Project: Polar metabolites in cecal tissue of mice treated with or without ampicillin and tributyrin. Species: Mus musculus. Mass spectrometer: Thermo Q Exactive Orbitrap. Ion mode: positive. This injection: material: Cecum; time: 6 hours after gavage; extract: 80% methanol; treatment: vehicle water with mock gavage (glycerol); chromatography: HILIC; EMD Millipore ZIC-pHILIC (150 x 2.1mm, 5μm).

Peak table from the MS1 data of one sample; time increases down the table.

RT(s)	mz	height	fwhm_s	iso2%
700	158.118	1.3e5	39	-
700	139.119	8.9e4	35	-
702	72.981	6.0e5	6	-
702	120.102	2.1e5	19	-
702	150.058	1.3e5	8	-
702	208.040	8.8e4	12	-
702	57.034	7.4e4	8	-
704	161.092	3.5e5	15	-
704	89.071	2.7e5	14	-
704	88.087	2.3e5	14	-
704	101.071	1.4e5	19	-
704	154.050	1.3e5	12	-
704	98.071	1.2e5	12	-
704	140.082	1.1e5	74	-
704	144.065	1.1e5	6	-
706	167.013	5.3e5	33	-
706	125.986	1.7e5	27	-
706	64.016	1.6e5	53	-
706	137.046	1.3e5	72	-
706	89.034	9.3e4	16	-
706	169.046	8.5e4	21	-
706	76.039	7.7e4	68	-
706	126.066	5.3e4	29	-
706	105.068	5.3e4	31	-
706	105.066	5.3e4	14	-
708	136.062	7.9e5	109	-
708	189.123	6.5e5	19	-
708	189.087	6.4e5	21	-
708	333.169	6.2e5	14	-
708	218.102	4.1e5	14	-
708	144.102	2.6e5	21	-
708	192.062	2.4e5	31	-
708	124.039	2.0e5	39	-
708	153.033	1.9e5	35	-
708	123.078	1.6e5	12	-
708	95.060	1.4e5	96	-
708	146.165	1.3e5	68	-
708	172.060	1.3e5	16	-
708	113.071	9.9e4	31	-
708	256.081	9.4e4	12	-
